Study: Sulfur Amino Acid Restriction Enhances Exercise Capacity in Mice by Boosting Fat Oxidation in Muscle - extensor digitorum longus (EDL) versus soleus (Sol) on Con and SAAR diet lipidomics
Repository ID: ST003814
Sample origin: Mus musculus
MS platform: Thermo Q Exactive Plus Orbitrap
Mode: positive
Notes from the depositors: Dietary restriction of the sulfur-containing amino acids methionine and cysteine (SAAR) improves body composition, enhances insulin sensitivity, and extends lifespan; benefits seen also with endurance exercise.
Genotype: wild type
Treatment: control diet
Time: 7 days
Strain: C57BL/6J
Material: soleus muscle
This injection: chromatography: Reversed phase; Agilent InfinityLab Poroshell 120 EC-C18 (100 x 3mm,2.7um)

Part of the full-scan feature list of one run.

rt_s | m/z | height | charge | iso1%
970 | 429.372 | 1.4e6 | 1 | 31
970 | 756.589 | 1.1e6 | 1 | 49
970 | 830.605 | 7.1e5 | 1 | 56
970 | 628.493 | 3.0e5 | - | -
971 | 827.699 | 1.8e6 | 1 | 53
971 | 939.848 | 1.4e6 | 1 | 66
971 | 947.910 | 1.1e6 | 1 | 66
971 | 664.696 | 1.1e6 | 1 | 50
971 | 836.657 | 8.0e5 | 1 | 58
971 | 259.169 | 3.6e5 | - | -
971 | 796.582 | 2.8e5 | - | -
972 | 796.665 | 8.3e5 | 1 | 56
972 | 742.619 | 4.5e5 | 1 | 55
972 | 637.623 | 4.2e5 | 1 | 47
972 | 712.608 | 2.5e5 | - | -
974 | 686.571 | 2.1e6 | 1 | 47
974 | 806.604 | 2.1e6 | 1 | 48
974 | 758.607 | 3.6e5 | - | -
974 | 647.669 | 3.4e5 | 1 | 58
974 | 916.723 | 2.6e5 | 1 | 74
974 | 866.707 | 2.5e5 | - | -
975 | 594.581 | 1.6e6 | 1 | 35
975 | 742.718 | 1.2e6 | 1 | 53
975 | 768.733 | 1.1e6 | 1 | 60
975 | 520.472 | 9.2e5 | 1 | 31
975 | 668.617 | 8.6e5 | - | -
975 | 624.555 | 8.4e5 | 1 | 46
975 | 800.616 | 6.1e5 | - | -
975 | 714.686 | 6.0e5 | 1 | 52
975 | 698.255 | 5.5e5 | 1 | 60
975 | 890.662 | 3.2e5 | 1 | 56
975 | 780.755 | 3.2e5 | - | -
975 | 828.587 | 3.0e5 | - | -
975 | 553.497 | 2.9e5 | - | -
975 | 728.701 | 2.5e5 | - | -
977 | 655.483 | 2.5e6 | 1 | 48
977 | 770.748 | 2.1e6 | 1 | 54
977 | 669.333 | 1.9e6 | 1 | 31
977 | 569.514 | 1.1e6 | 1 | 32
977 | 742.588 | 7.4e5 | 1 | 51
977 | 576.571 | 6.0e5 | - | -
977 | 786.681 | 5.6e5 | 1 | 49
977 | 614.572 | 4.3e5 | - | -
977 | 727.682 | 4.1e5 | 1 | 53
977 | 597.427 | 3.5e5 | - | -
977 | 638.535 | 2.6e5 | - | -
978 | 591.495 | 2.3e6 | 1 | 39
978 | 600.519 | 1.1e6 | - | -
978 | 788.639 | 6.9e5 | 1 | 52
978 | 761.589 | 6.3e5 | 1 | 47
978 | 750.622 | 3.5e5 | 1 | 58
978 | 814.535 | 3.1e5 | - | -
979 | 756.634 | 1.6e6 | 1 | 50
979 | 507.513 | 8.4e5 | 1 | 37
979 | 776.653 | 6.4e5 | 1 | 52
979 | 386.341 | 6.3e5 | - | -
979 | 868.678 | 5.9e5 | 1 | 53
979 | 965.863 | 3.7e5 | 1 | 76
979 | 680.572 | 3.6e5 | - | -
979 | 691.484 | 3.5e5 | - | -
981 | 593.467 | 1.5e6 | 1 | 45
981 | 524.540 | 5.4e5 | 1 | 30
981 | 808.621 | 4.7e5 | 1 | 50
981 | 830.663 | 4.6e5 | 1 | 54
981 | 830.707 | 4.5e5 | 1 | 44
981 | 508.415 | 2.9e5 | - | -
981 | 441.224 | 2.5e5 | - | -
982 | 798.680 | 1.9e6 | 1 | 47
982 | 486.394 | 1.4e6 | 1 | 37
982 | 392.287 | 1.3e6 | 1 | 12
982 | 738.624 | 1.2e6 | 1 | 56
982 | 892.723 | 7.1e5 | 1 | 56
982 | 936.749 | 7.0e5 | - | -
982 | 820.663 | 6.7e5 | 1 | 53
982 | 774.316 | 5.2e5 | 1 | 33
982 | 804.703 | 4.9e5 | - | -
982 | 491.409 | 3.7e5 | - | -
982 | 848.614 | 3.5e5 | 1 | 51
982 | 942.738 | 3.5e5 | 1 | 57
982 | 360.323 | 2.6e5 | - | -
982 | 877.731 | 2.6e5 | - | -
982 | 547.472 | 2.4e5 | - | -
982 | 594.618 | 2.4e5 | - | -
984 | 595.529 | 2.3e6 | 1 | 35
984 | 694.634 | 1.1e6 | 1 | 52
984 | 640.587 | 1.1e6 | 1 | 37
984 | 735.436 | 4.9e5 | 1 | 34
984 | 682.635 | 3.8e5 | - | -
984 | 912.750 | 3.1e5 | 1 | 75
984 | 633.485 | 3.1e5 | - | -
984 | 780.670 | 3.0e5 | - | -
985 | 676.550 | 1.7e6 | 1 | 46
985 | 802.668 | 5.9e5 | 1 | 61
985 | 739.702 | 4.6e5 | - | -
985 | 822.681 | 4.5e5 | 1 | 54
985 | 790.703 | 3.0e5 | 1 | 62
985 | 873.266 | 2.9e5 | - | -
985 | 897.267 | 2.7e5 | - | -
987 | 620.597 | 7.6e5 | 1 | 51
987 | 537.535 | 7.2e5 | - | -
987 | 782.649 | 5.1e5 | 1 | 59
987 | 732.589 | 5.0e5 | 1 | 65
987 | 490.389 | 4.5e5 | - | -
987 | 696.613 | 3.5e5 | - | -
987 | 654.566 | 3.1e5 | - | -
987 | 602.586 | 3.1e5 | - | -
987 | 631.490 | 2.9e5 | - | -
987 | 650.571 | 2.7e5 | - | -
988 | 521.529 | 6.4e5 | 1 | 39
988 | 538.555 | 4.3e5 | 1 | 53
989 | 627.451 | 6.5e5 | 1 | 48
989 | 642.545 | 5.2e5 | 1 | 52
991 | 841.714 | 8.9e5 | 1 | 49
991 | 564.498 | 7.6e5 | 1 | 34
991 | 529.353 | 5.8e5 | 1 | 50
991 | 264.268 | 3.7e5 | - | -
991 | 776.638 | 3.1e5 | - | -
991 | 664.550 | 2.9e5 | - | -
991 | 596.597 | 2.8e5 | - | -
991 | 587.456 | 2.5e5 | - | -
992 | 628.602 | 8.8e5 | 1 | 45
992 | 644.560 | 5.4e5 | 1 | 53
992 | 666.639 | 4.5e5 | 1 | 58
992 | 648.629 | 3.3e5 | - | -
993 | 764.638 | 2.1e6 | 1 | 50
993 | 621.545 | 9.4e5 | 1 | 38
993 | 818.663 | 5.1e5 | 1 | 56
993 | 538.538 | 2.7e5 | - | -
995 | 643.526 | 2.4e6 | 1 | 44
995 | 758.605 | 9.5e5 | 1 | 53
995 | 666.602 | 9.3e5 | - | -
995 | 720.649 | 7.5e5 | 1 | 44
995 | 807.474 | 7.3e5 | 1 | 50
995 | 808.665 | 3.8e5 | 1 | 54
995 | 700.551 | 3.7e5 | - | -
996 | 603.534 | 2.3e6 | 1 | 43
996 | 680.702 | 1.7e6 | 1 | 43
996 | 730.351 | 1.1e6 | 1 | 33
996 | 918.739 | 9.6e5 | 1 | 60
996 | 694.718 | 8.4e5 | 1 | 49
996 | 938.765 | 7.7e5 | 1 | 56
996 | 608.597 | 6.4e5 | 1 | 36
996 | 691.526 | 6.3e5 | 1 | 42
996 | 666.687 | 4.5e5 | 1 | 61
996 | 600.556 | 3.8e5 | - | -
996 | 708.649 | 3.4e5 | - | -
996 | 760.622 | 3.2e5 | 1 | 61
996 | 381.299 | 2.7e5 | - | -
998 | 702.567 | 1.6e6 | 1 | 53
998 | 680.582 | 6.5e5 | 1 | 41
998 | 580.545 | 5.5e5 | 1 | 44
998 | 868.723 | 3.1e5 | - | -
998 | 736.646 | 2.9e5 | - | -
998 | 958.733 | 2.8e5 | - | -
998 | 638.655 | 2.7e5 | - | -
998 | 802.654 | 2.7e5 | - | -
998 | 361.273 | 2.4e5 | - | -
999 | 667.526 | 1.9e6 | 1 | 44
999 | 947.910 | 1.4e6 | 1 | 64
999 | 341.304 | 1.3e6 | 1 | 26
999 | 722.629 | 1.1e6 | 1 | 53
999 | 848.696 | 9.4e5 | 1 | 63
999 | 645.545 | 8.0e5 | 1 | 42
999 | 734.629 | 7.1e5 | 1 | 59
999 | 657.506 | 6.4e5 | 1 | 48
999 | 690.603 | 3.8e5 | - | -
999 | 337.273 | 3.7e5 | - | -
1000 | 712.586 | 5.5e5 | 1 | 48
1000 | 744.649 | 4.7e5 | 1 | 52
1000 | 726.623 | 2.8e5 | - | -
1002 | 508.545 | 2.6e6 | 1 | 38
1002 | 790.655 | 2.1e6 | 1 | 51
1002 | 818.718 | 1.3e6 | 1 | 24
1002 | 595.650 | 5.0e5 | 1 | 45
1002 | 567.477 | 3.2e5 | - | -
1002 | 767.676 | 2.9e5 | - | -
1002 | 839.696 | 2.5e5 | - | -
1003 | 794.685 | 1.3e6 | 1 | 55
1003 | 809.584 | 9.4e5 | 1 | 55
1003 | 719.515 | 9.0e5 | 1 | 48
1003 | 910.704 | 5.2e5 | 1 | 66
1003 | 726.566 | 4.0e5 | - | -
1003 | 772.273 | 3.7e5 | 1 | 75
1003 | 462.430 | 2.9e5 | - | -
1003 | 571.354 | 2.9e5 | - | -
1003 | 986.765 | 2.7e5 | - | -
1005 | 806.620 | 1.1e6 | 1 | 56
1005 | 831.709 | 1.1e6 | - | -
1005 | 896.688 | 1.0e6 | 1 | 56
1005 | 820.636 | 7.9e5 | 1 | 47
1005 | 626.571 | 6.6e5 | 1 | 46
1005 | 984.906 | 4.1e5 | 1 | 78
1005 | 784.676 | 3.3e5 | - | -
1005 | 776.784 | 3.2e5 | 1 | 54
1005 | 853.692 | 2.8e5 | - | -
1005 | 826.610 | 2.7e5 | - | -
1006 | 894.739 | 1.7e6 | 1 | 58
1006 | 688.587 | 1.7e6 | 1 | 47
1006 | 944.754 | 1.2e6 | 1 | 57
1006 | 634.613 | 8.9e5 | 1 | 45
1006 | 872.699 | 3.0e5 | - | -
1006 | 385.329 | 2.9e5 | - | -
1006 | 616.602 | 2.9e5 | - | -
1006 | 948.285 | 2.9e5 | 1 | 68
1006 | 849.671 | 2.4e5 | - | -
1008 | 640.551 | 7.8e5 | 1 | 44
1008 | 934.734 | 5.4e5 | - | -
1008 | 752.639 | 5.2e5 | 1 | 54
1008 | 971.285 | 3.4e5 | 1 | 90
1008 | 947.285 | 2.9e5 | - | -
1008 | 523.508 | 2.7e5 | - | -
1008 | 851.696 | 2.5e5 | - | -
1009 | 683.522 | 5.5e5 | 1 | 49
1009 | 802.632 | 5.3e5 | 1 | 54
1009 | 706.597 | 5.2e5 | - | -
1009 | 468.111 | 4.9e5 | - | -
1009 | 642.509 | 3.6e5 | - | -
1009 | 470.108 | 3.4e5 | - | -
1009 | 864.689 | 3.4e5 | - | -
1010 | 828.649 | 1.8e6 | 1 | 62
1010 | 748.644 | 1.7e6 | 1 | 48
1010 | 842.707 | 7.8e5 | 1 | 66
1010 | 760.645 | 6.9e5 | 1 | 58
1010 | 762.661 | 3.6e5 | 1 | 64
1010 | 610.613 | 2.5e5 | - | -
1012 | 874.712 | 1.4e6 | 1 | 61
1012 | 740.639 | 1.4e6 | 1 | 52
1012 | 824.697 | 1.3e6 | 1 | 52
1012 | 598.939 | 8.0e5 | - | -
1012 | 689.201 | 3.4e5 | - | -
1012 | 714.602 | 2.9e5 | - | -
1013 | 706.742 | 7.8e5 | 1 | 59
1013 | 529.461 | 7.2e5 | 1 | 33
1013 | 714.686 | 7.2e5 | 1 | 50
1013 | 784.764 | 7.0e5 | 1 | 50
1013 | 697.660 | 4.7e5 | 1 | 55
1013 | 652.587 | 4.6e5 | 1 | 40
1013 | 798.780 | 3.7e5 | - | -
1013 | 669.543 | 3.6e5 | - | -
1013 | 540.535 | 3.4e5 | - | -
1013 | 925.709 | 3.3e5 | 1 | 65
1015 | 778.655 | 7.3e5 | 1 | 44
1015 | 555.889 | 7.2e5 | - | -
1015 | 960.749 | 7.2e5 | 1 | 60
1015 | 815.716 | 7.0e5 | 1 | 45
1015 | 836.695 | 5.5e5 | 1 | 46
1015 | 739.412 | 2.8e5 | - | -
1015 | 896.711 | 2.7e5 | 1 | 69
1015 | 537.524 | 2.5e5 | - | -
1016 | 666.566 | 1.6e6 | - | -
1016 | 870.694 | 1.6e6 | 1 | 55
1016 | 644.595 | 7.4e5 | 1 | 43
1016 | 255.210 | 7.4e5 | - | -
1016 | 709.717 | 5.8e5 | 1 | 47
1016 | 784.665 | 4.6e5 | - | -
1016 | 555.534 | 3.9e5 | - | -
1016 | 894.695 | 2.6e5 | - | -
1017 | 690.566 | 4.3e5 | - | -
1017 | 855.668 | 3.2e5 | - | -
1019 | 735.733 | 1.0e6 | 1 | 53
1019 | 264.268 | 4.8e5 | - | -
1019 | 721.716 | 3.2e5 | - | -
1019 | 597.545 | 2.4e5 | - | -
1019 | 633.506 | 2.4e5 | - | -
1020 | 548.503 | 1.8e6 | 1 | 37
1020 | 670.610 | 1.2e6 | 1 | 45
1020 | 313.273 | 8.5e5 | 1 | 23
1020 | 826.713 | 7.6e5 | - | -
1020 | 667.570 | 6.5e5 | - | -
1020 | 698.629 | 6.5e5 | 1 | 38
1020 | 619.527 | 5.8e5 | 1 | 38
1020 | 804.669 | 4.8e5 | - | -
1020 | 749.749 | 3.9e5 | 1 | 58
1020 | 475.414 | 2.4e5 | - | -
1022 | 581.550 | 9.2e5 | 1 | 39
1022 | 535.545 | 8.5e5 | 1 | 36
1022 | 774.660 | 8.3e5 | 1 | 55
1022 | 341.304 | 6.8e5 | 1 | 24
1022 | 858.693 | 6.6e5 | 1 | 58
1022 | 552.571 | 5.3e5 | 1 | 39
1022 | 937.752 | 4.6e5 | - | -
1022 | 563.539 | 3.9e5 | - | -
1022 | 709.536 | 3.3e5 | - | -
1022 | 786.659 | 3.3e5 | 1 | 78
1023 | 947.773 | 1.5e6 | - | -
1023 | 339.289 | 4.2e5 | - | -
1023 | 732.613 | 3.5e5 | - | -
1024 | 645.543 | 4.7e5 | 1 | 36
1024 | 763.468 | 4.5e5 | 1 | 42
1026 | 792.670 | 2.4e6 | 1 | 51
1026 | 951.725 | 2.5e5 | - | -
1027 | 946.769 | 2.3e6 | - | -
1027 | 692.582 | 1.7e6 | 1 | 46
1027 | 682.598 | 1.3e6 | - | -
1027 | 659.521 | 1.3e6 | 1 | 41
1027 | 738.661 | 1.1e6 | 1 | 53
1027 | 710.628 | 9.7e5 | 1 | 47
1027 | 690.602 | 8.3e5 | 1 | 49
1027 | 881.683 | 7.2e5 | 1 | 63
1027 | 605.550 | 7.0e5 | 1 | 46
1027 | 549.487 | 6.6e5 | 1 | 33
1027 | 549.560 | 6.1e5 | 1 | 36
1027 | 856.723 | 4.5e5 | 1 | 65
1027 | 695.592 | 3.6e5 | - | -
1027 | 614.493 | 3.4e5 | 1 | 53
1027 | 726.624 | 2.9e5 | - | -
1029 | 736.644 | 1.8e6 | 1 | 51
1029 | 501.430 | 1.3e6 | 1 | 32
1029 | 843.730 | 6.9e5 | 1 | 50
1029 | 381.299 | 6.7e5 | - | -
1029 | 566.586 | 5.3e5 | 1 | 42
1029 | 624.628 | 3.5e5 | - | -
1029 | 668.654 | 3.3e5 | - | -
1029 | 959.810 | 3.0e5 | - | -
1029 | 670.576 | 2.9e5 | - | -
1030 | 666.602 | 2.1e6 | 1 | 39
1030 | 592.509 | 2.8e5 | - | -
1030 | 888.728 | 2.4e5 | - | -
1031 | 896.754 | 1.3e6 | 1 | 63
1031 | 655.483 | 6.8e5 | 1 | 49
1031 | 672.593 | 2.6e5 | - | -
1033 | 586.461 | 6.4e5 | 1 | 43
1033 | 846.694 | 5.7e5 | 1 | 63
1034 | 728.581 | 2.5e6 | 1 | 46
1034 | 618.617 | 2.4e6 | 1 | 42
1034 | 962.764 | 7.8e5 | 1 | 67
1034 | 758.382 | 7.2e5 | 1 | 45
1034 | 600.477 | 7.0e5 | 1 | 52
1034 | 835.505 | 4.8e5 | 1 | 40
1034 | 409.330 | 4.1e5 | - | -
1034 | 658.610 | 4.0e5 | - | -
1036 | 864.728 | 4.2e5 | - | -
1036 | 723.732 | 4.1e5 | 1 | 45
1036 | 547.345 | 3.2e5 | - | -
1036 | 995.911 | 2.5e5 | 1 | 88
1036 | 747.468 | 2.4e5 | - | -
1037 | 642.566 | 6.4e5 | 1 | 45
1037 | 806.686 | 4.0e5 | 1 | 54
1037 | 818.685 | 3.6e5 | - | -
1038 | 685.537 | 1.9e6 | 1 | 44
1038 | 708.613 | 1.8e6 | 1 | 42
1038 | 718.597 | 1.6e6 | 1 | 49
1038 | 575.503 | 6.5e5 | 1 | 40
1038 | 745.608 | 5.2e5 | 1 | 39
1038 | 662.644 | 2.8e5 | - | -
1038 | 927.725 | 2.5e5 | - | -
1040 | 762.659 | 2.2e6 | 1 | 55
1040 | 536.576 | 2.0e6 | 1 | 37
1040 | 907.699 | 9.0e5 | 1 | 65
1040 | 721.608 | 5.7e5 | 1 | 53
1040 | 407.315 | 5.4e5 | - | -
1040 | 383.315 | 5.1e5 | - | -
1040 | 754.596 | 5.1e5 | 1 | 66
1040 | 623.681 | 4.3e5 | 1 | 48
1040 | 752.640 | 3.7e5 | 1 | 44
1040 | 818.831 | 3.2e5 | 1 | 56
1040 | 722.628 | 3.1e5 | - | -
1040 | 911.752 | 2.6e5 | - | -
1041 | 837.615 | 1.5e6 | 1 | 55
1041 | 924.720 | 1.2e6 | 1 | 63
1041 | 938.735 | 7.0e5 | 1 | 59
1041 | 571.354 | 4.7e5 | - | -
1041 | 854.641 | 4.6e5 | 1 | 59
1041 | 894.691 | 2.7e5 | 1 | 81
1041 | 692.617 | 2.7e5 | - | -
1043 | 658.596 | 9.1e5 | - | -
1043 | 857.683 | 3.7e5 | - | -
1043 | 551.539 | 3.1e5 | - | -
1044 | 830.663 | 1.3e6 | 1 | 49
1044 | 730.597 | 1.2e6 | 1 | 53
1044 | 938.764 | 5.7e5 | 1 | 90
1044 | 898.726 | 3.4e5 | 1 | 60
1044 | 851.615 | 3.3e5 | 1 | 65
1045 | 810.717 | 1.0e6 | 1 | 59
1045 | 890.743 | 9.6e5 | 1 | 67
1045 | 711.551 | 8.3e5 | 1 | 50
1045 | 537.914 | 6.3e5 | - | -
1045 | 972.822 | 5.4e5 | 1 | 72
1045 | 565.602 | 3.3e5 | - | -
1045 | 598.540 | 3.0e5 | - | -
1045 | 882.718 | 3.0e5 | - | -
1045 | 467.261 | 2.9e5 | - | -
1045 | 922.804 | 2.7e5 | - | -
1047 | 790.729 | 2.0e6 | - | -
1047 | 790.690 | 1.5e6 | 1 | 57
1047 | 734.629 | 1.3e6 | 1 | 46
1047 | 574.461 | 8.7e5 | 1 | 43
1047 | 490.461 | 5.7e5 | - | -
1047 | 984.823 | 4.5e5 | 1 | 58
1047 | 950.744 | 3.9e5 | 1 | 61
1047 | 771.623 | 3.8e5 | - | -
1047 | 747.624 | 3.7e5 | - | -
1047 | 638.644 | 3.6e5 | - | -
1047 | 778.655 | 2.8e5 | - | -
1048 | 788.676 | 1.4e6 | 1 | 58
1048 | 933.714 | 1.0e6 | 1 | 63
1048 | 957.793 | 5.3e5 | - | -
1048 | 998.837 | 4.0e5 | - | -
1048 | 479.319 | 3.4e5 | - | -
1048 | 768.668 | 3.1e5 | - | -
